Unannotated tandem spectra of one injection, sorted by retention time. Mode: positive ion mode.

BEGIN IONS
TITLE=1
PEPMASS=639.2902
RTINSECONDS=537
183.1774 16
199.0868 17
255.2342 15
277.2039 13
337.1632 23
360.0341 14
414.2723 17
417.1273 23
419.1957 15
424.9048 13
454.8600 14
465.2278 42
465.8282 17
466.2296 27
467.2353 16
475.2553 14
479.2474 30
480.2485 26
481.2657 15
492.2106 25
503.2441 14
503.7417 15
515.2582 14
517.3788 15
551.2576 14
565.2435 100
566.1298 16
566.2531 40
569.3243 17
570.3135 16
573.4006 16
596.5981 16
607.2684 16
610.4324 18
637.3366 18
637.4589 33
END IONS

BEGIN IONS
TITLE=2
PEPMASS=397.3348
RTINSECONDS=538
131.9660 7
146.1081 7
185.1027 6
189.1641 6
197.0419 8
241.2058 7
267.0770 7
329.0086 6
331.1706 6
363.1936 7
370.3544 6
371.3699 8
377.3090 8
395.1996 7
395.2698 13
395.3722 8
397.3302 100
END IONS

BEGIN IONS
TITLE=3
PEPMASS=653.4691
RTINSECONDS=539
126.0871 6
142.9360 5
209.0231 4
226.9452 5
243.9455 5
330.9171 5
350.2130 4
375.2492 5
378.9937 5
447.8925 5
459.1947 4
470.8405 6
525.6446 5
543.2715 3
601.2388 5
605.3934 5
609.4277 19
610.4397 5
611.2728 3
611.4418 3
617.3742 6
646.2682 5
650.5803 6
651.0321 4
651.9515 4
653.4601 100
END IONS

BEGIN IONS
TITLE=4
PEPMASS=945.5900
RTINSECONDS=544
265.9770 40
305.2490 46
309.2427 37
327.9251 37
347.0966 48
349.0894 37
355.1834 37
359.0955 47
363.0905 100
384.1636 44
389.1152 65
390.1089 36
405.1331 55
423.2709 63
424.2833 71
451.3991 35
477.1628 46
520.2159 53
547.2323 63
549.1698 44
591.2115 46
606.2473 37
623.4169 46
633.2701 60
659.3499 56
731.3821 66
732.3889 53
745.3976 43
746.3967 46
746.4637 53
759.4066 58
773.4304 67
801.4467 48
831.4681 52
928.5769 59
942.6544 44
END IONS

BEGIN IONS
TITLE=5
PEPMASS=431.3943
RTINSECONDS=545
93.0671 9
95.0860 9
107.0913 8
121.0680 7
121.1009 8
131.0874 8
133.1046 10
149.1327 9
159.1163 19
161.1289 8
162.1383 8
165.1190 9
171.1151 8
173.1305 8
185.1357 9
186.1411 9
187.1524 17
188.1528 9
189.1614 8
196.9692 7
226.9480 38
269.2375 9
284.2754 8
291.3003 7
311.2940 10
313.2800 9
362.0985 7
382.1927 8
387.7485 8
395.3645 14
396.3702 10
413.3768 100
414.3816 24
415.3804 8
429.3160 11
431.3878 21
END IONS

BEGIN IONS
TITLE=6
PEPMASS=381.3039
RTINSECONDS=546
109.1003 100
121.0264 26
127.1101 25
170.1091 19
192.1094 21
227.1838 25
235.1009 17
307.8969 21
308.2671 19
310.1146 19
349.0744 23
363.2467 27
365.3508 20
373.2820 20
379.1996 16
379.3308 20
END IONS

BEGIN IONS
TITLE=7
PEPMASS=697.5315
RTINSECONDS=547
141.0461 48
158.9651 41
168.0237 58
202.9571 50
226.1296 50
226.9544 39
252.8743 43
269.0612 53
288.9260 42
293.1780 58
311.3017 58
391.2476 52
415.2366 41
424.3400 42
424.8859 65
430.9062 42
465.3470 44
475.2507 42
478.8277 55
483.2969 44
518.3884 50
521.3239 47
535.4736 100
540.4514 41
564.9453 48
622.8101 45
641.1941 40
653.5071 44
654.4485 82
663.2543 42
691.3424 52
694.4224 52
694.5115 64
695.4927 34
END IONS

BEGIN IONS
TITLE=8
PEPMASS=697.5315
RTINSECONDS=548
99.0779 45
165.1012 55
216.0318 59
236.0265 38
270.9775 54
288.9231 47
289.1647 40
294.9355 43
311.3007 43
312.2948 44
313.2732 42
336.2600 44
362.9247 45
371.1669 41
383.0726 43
383.2751 39
387.0594 67
394.2213 43
428.1946 44
430.9179 51
434.2898 56
445.2814 51
464.2234 39
465.2229 40
492.8899 55
516.2253 46
525.2937 49
535.4803 100
540.4615 53
559.9244 59
564.2932 55
628.3400 63
674.1484 38
679.4650 44
695.5118 70
END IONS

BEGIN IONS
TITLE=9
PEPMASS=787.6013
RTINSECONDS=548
188.1092 63
218.1986 51
231.1453 59
268.9634 68
297.2640 59
335.0824 57
342.0538 69
350.2394 57
379.9166 61
397.1897 47
413.2685 47
423.3492 51
434.2856 53
448.2593 47
453.3717 54
455.2676 50
455.3228 51
499.3344 47
523.6121 58
535.3384 62
585.7941 59
605.4721 100
606.5110 93
607.5251 51
609.5283 69
639.4171 47
648.4204 61
653.7925 59
669.2489 81
703.4030 54
738.8613 51
743.6940 49
768.5793 61
783.1735 54
785.5022 59
785.5528 59
END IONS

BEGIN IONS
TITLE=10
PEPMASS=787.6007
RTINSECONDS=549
155.1089 3
158.9615 3
177.0435 2
205.8850 2
215.1350 2
221.1540 3
223.1620 2
245.1314 3
261.1432 2
273.7000 3
286.2183 4
312.2704 3
314.2568 2
336.9247 3
342.2271 3
379.9285 3
385.1593 2
418.3002 3
419.3468 3
420.1826 3
426.7796 3
437.2810 3
497.3136 3
501.2887 2
527.9015 2
545.3253 3
566.8917 2
577.5016 3
623.4865 3
624.5503 3
629.4123 3
693.3016 3
743.0211 3
783.5176 4
785.4975 3
787.5891 100
END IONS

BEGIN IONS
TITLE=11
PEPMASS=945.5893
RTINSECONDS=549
128.9546 7
158.9691 7
168.0652 7
194.1589 7
199.0191 7
226.9573 10
253.8819 7
258.0749 7
270.9810 7
272.1812 8
336.9356 7
363.0993 14
370.3510 9
402.2949 7
406.9541 7
411.1840 8
415.1763 7
430.9235 7
468.9044 7
478.8893 7
501.9706 6
519.1823 8
553.2958 8
587.2258 7
668.5700 7
691.3486 7
842.2996 7
843.4755 100
843.5593 15
844.4731 27
845.4658 14
859.5061 8
878.5516 8
927.5577 14
943.7067 7
943.9882 8
END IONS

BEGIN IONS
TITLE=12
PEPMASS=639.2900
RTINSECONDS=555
220.9731 3
407.2183 3
421.2441 5
422.2451 4
451.2158 6
465.2279 5
466.2336 5
467.2352 4
474.2099 4
475.2635 4
476.2447 4
492.2116 5
492.2501 5
503.2414 5
504.2532 7
507.2673 5
508.2799 5
509.2899 4
523.2430 4
535.2735 11
536.2805 7
537.2515 3
551.2645 4
552.2722 17
553.2725 4
561.2528 6
562.2463 5
563.2526 4
579.2602 7
580.2576 6
581.2570 4
595.2959 5
621.2675 4
622.2714 4
637.2945 5
639.2812 100
END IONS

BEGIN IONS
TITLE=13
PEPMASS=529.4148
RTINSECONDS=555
177.1146 76
198.0486 75
226.9498 71
243.9391 96
247.2040 64
259.0855 64
336.9898 64
387.0002 75
412.3178 65
422.2769 100
450.3340 65
472.3787 78
526.2787 56
527.2690 67
527.4525 65
END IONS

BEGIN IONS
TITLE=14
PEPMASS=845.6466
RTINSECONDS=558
104.0589 56
135.0028 63
149.0181 53
190.1091 64
194.0944 58
226.9555 47
271.1766 47
273.1003 55
286.8506 53
332.2862 53
371.1851 63
385.2283 50
385.2986 64
392.9214 51
420.8871 51
422.8735 55
430.9186 47
445.3432 56
455.2965 36
456.2690 69
488.8721 53
501.6970 73
572.1514 53
589.3475 53
650.5841 74
657.3369 46
664.4681 59
712.1201 47
714.8149 59
800.5411 50
808.0413 47
813.6169 62
816.4290 54
842.4064 46
843.4827 100
843.5381 51
END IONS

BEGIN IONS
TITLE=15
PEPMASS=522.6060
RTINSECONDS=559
163.9011 85
165.1594 65
167.0907 73
184.8883 78
218.1449 69
266.2119 67
268.2613 73
305.1611 75
332.2424 76
411.1944 96
412.3654 73
429.3344 78
480.2687 80
485.7923 65
487.8207 78
518.3280 84
519.2753 71
520.5820 100
END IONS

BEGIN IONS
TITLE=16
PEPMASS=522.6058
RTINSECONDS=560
173.0777 67
184.8938 83
237.0969 100
252.8673 66
253.1268 72
261.1100 79
271.3108 76
283.2690 60
303.2627 64
321.2397 69
321.8535 64
332.2243 62
362.8438 90
365.1902 69
386.2470 71
393.2723 83
405.1240 76
417.3020 78
453.9254 76
457.3617 79
473.1912 64
479.2702 62
479.3186 84
481.2898 81
481.3229 71
481.3815 69
482.1895 69
486.8325 74
492.3009 78
503.3115 62
507.3732 60
508.2342 74
519.8242 71
520.1101 72
520.3467 55
520.4279 62
END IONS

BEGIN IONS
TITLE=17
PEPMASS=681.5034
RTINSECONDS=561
150.0669 13
151.1096 14
200.9544 14
208.8931 16
222.1960 15
306.8948 15
307.2574 15
376.2473 13
409.3766 15
419.3981 15
455.2945 13
476.9472 16
477.2123 12
505.4316 13
507.4458 25
507.5077 12
508.2386 15
516.4135 12
543.0393 12
563.4738 13
565.4407 32
566.4394 13
567.4486 16
608.3379 17
611.2814 16
619.4856 32
625.3686 13
635.4728 13
639.3697 12
661.4613 43
662.4699 26
663.4808 81
664.4749 20
677.4898 14
678.4713 14
679.4753 100
END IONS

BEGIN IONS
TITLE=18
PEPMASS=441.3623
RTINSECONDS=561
106.0495 81
153.0187 83
156.0962 80
169.0462 100
189.1253 72
197.1000 100
203.0359 81
225.1065 72
261.1293 68
315.1840 87
377.2167 70
396.2574 81
422.3987 74
438.2542 94
439.2330 83
439.3414 78
END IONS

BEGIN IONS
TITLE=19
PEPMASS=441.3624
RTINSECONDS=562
147.1099 77
160.1246 68
163.1427 87
175.0782 79
219.1247 79
227.9606 75
241.1061 70
257.1475 68
268.0364 100
303.1482 92
312.1987 79
325.1712 75
362.1655 72
385.2413 81
401.2520 75
405.4237 79
425.3606 75
439.2291 94
END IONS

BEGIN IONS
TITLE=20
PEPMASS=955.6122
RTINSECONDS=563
158.0192 26
226.9534 18
228.9548 18
244.2122 21
251.1677 30
259.0909 19
270.9733 22
282.2684 18
288.9268 22
297.1154 19
314.2802 23
319.2597 26
335.2525 19
356.9171 21
362.8893 20
412.9839 21
430.9257 22
479.2401 19
482.8233 25
495.2900 19
522.6000 23
525.2280 18
589.3181 22
599.8668 19
605.3966 28
631.5243 28
659.3655 100
660.4081 25
661.3525 26
662.3611 26
678.9285 19
706.4384 29
841.5455 20
856.2894 19
891.7680 20
912.4052 19
END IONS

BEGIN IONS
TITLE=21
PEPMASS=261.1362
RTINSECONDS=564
100.9542 75
133.0996 53
147.1124 56
187.0593 62
244.1749 56
258.2752 44
259.0721 47
259.1147 100
259.2905 54
END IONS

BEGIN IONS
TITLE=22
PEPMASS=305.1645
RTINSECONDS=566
114.8437 69
183.1039 52
232.0375 76
238.1733 54
253.0315 54
272.1764 65
285.7019 65
303.0985 76
303.1524 100
END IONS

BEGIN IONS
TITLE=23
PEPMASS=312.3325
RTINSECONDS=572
106.9530 51
164.0971 59
183.0635 48
187.9174 48
226.9461 58
237.1089 52
245.0927 56
257.1760 100
307.1524 66
310.3132 93
END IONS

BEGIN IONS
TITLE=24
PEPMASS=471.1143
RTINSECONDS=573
116.0530 100
118.0475 20
128.1461 24
133.9825 21
171.7996 21
172.1175 73
172.1806 28
173.1177 44
224.9748 20
226.9520 19
265.9613 18
268.0296 38
286.0344 39
288.0390 29
289.0956 29
292.6965 29
313.8002 20
337.0214 26
340.1851 22
369.2316 19
383.2810 20
386.2358 25
395.1476 21
396.1581 19
397.1921 21
413.2584 19
437.4533 32
453.4711 22
454.4208 23
469.1604 28
469.2892 46
469.3903 18
END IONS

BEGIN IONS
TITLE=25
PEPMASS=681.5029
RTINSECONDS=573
121.0588 41
158.9707 32
205.9609 43
217.0849 42
226.9516 40
265.9624 44
266.1531 50
297.0052 44
303.1375 32
313.3174 50
338.2354 33
358.1545 44
364.9881 54
424.1913 39
441.0441 37
471.1020 38
474.9495 33
475.0059 34
480.9879 37
501.4018 38
544.3887 46
545.2836 42
564.6260 38
565.4435 64
566.4490 70
570.2906 37
636.4468 33
650.3949 36
661.4796 49
668.3759 35
671.4095 48
678.3158 36
678.9327 50
679.2519 41
679.4135 43
679.4792 100
END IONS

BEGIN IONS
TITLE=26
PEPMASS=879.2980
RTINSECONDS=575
116.0559 6
172.1141 20
173.1198 4
204.1089 4
265.9586 6
286.0384 6
471.1049 100
472.1075 25
473.1042 61
474.1053 31
475.0993 16
475.1841 4
845.8852 4
877.5447 7
877.5934 7
END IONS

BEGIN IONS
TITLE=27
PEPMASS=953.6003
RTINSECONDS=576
119.0811 32
145.0487 30
223.0747 26
226.9522 40
228.0958 30
277.2227 22
301.2075 28
313.2754 39
321.0505 24
345.2433 32
353.2684 27
365.1100 22
369.1286 27
396.8039 24
435.3419 24
491.9297 23
495.9099 41
522.6269 35
523.3368 25
537.9130 28
556.8891 31
591.3241 24
608.5058 24
613.1371 25
659.3690 100
697.3359 24
698.3304 47
699.3580 45
719.8824 24
800.3599 36
843.4592 38
870.3503 24
881.4694 27
885.6868 30
887.4229 23
929.5975 30
END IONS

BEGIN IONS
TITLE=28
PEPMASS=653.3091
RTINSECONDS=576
172.0763 45
173.0697 39
191.0951 47
207.1021 51
226.9521 58
264.2672 39
289.0823 45
322.8679 48
405.1477 38
407.2223 44
422.2522 95
429.2476 44
447.9021 39
448.0342 39
451.2061 54
465.2303 53
492.2122 61
503.2402 52
505.2281 39
505.2639 39
521.2945 93
522.2856 41
523.2968 68
536.2235 39
536.3127 38
549.2806 52
553.2803 41
566.2898 40
567.2911 64
616.8821 39
618.2525 43
620.4097 41
620.9010 40
635.2772 100
650.4868 39
651.2415 39
END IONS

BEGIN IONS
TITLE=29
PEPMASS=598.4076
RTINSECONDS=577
107.9660 28
158.9634 42
159.1065 26
172.0974 29
182.8781 26
211.1685 27
218.9187 21
254.2932 21
265.1578 29
285.2518 21
339.2174 23
342.1631 30
343.0913 26
364.7112 23
366.3776 21
413.3764 28
425.4059 28
459.8931 23
463.2491 22
465.2986 31
468.7733 30
509.8280 31
527.3052 24
538.1859 22
554.3379 25
554.4550 28
557.3123 28
566.8846 40
569.7784 22
588.4296 23
595.3137 25
595.3796 100
595.4820 28
596.3863 37
596.4535 35
596.8587 27
END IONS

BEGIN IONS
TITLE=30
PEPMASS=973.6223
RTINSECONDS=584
158.9689 31
176.0671 36
203.0530 32
226.9518 100
258.0745 32
305.2412 31
315.2689 31
347.0903 70
363.0945 92
365.2853 32
430.9168 32
479.1314 34
479.3362 39
535.1539 52
617.2787 32
659.3574 32
660.3681 61
669.4785 37
689.3279 49
702.8504 37
703.3200 34
731.3756 70
732.3795 80
733.3842 40
745.3994 56
746.3953 32
787.4397 34
801.4574 50
802.4543 39
838.8395 51
859.4926 39
903.5496 63
934.5133 32
962.5325 35
969.8188 43
971.5878 32
END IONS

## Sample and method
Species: Cyanobacteria
MS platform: maXis
Preparation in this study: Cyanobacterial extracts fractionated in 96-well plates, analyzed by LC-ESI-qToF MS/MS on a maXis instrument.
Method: LC-ESI-qToF MS/MS, maXis
Data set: Cyanobacteria
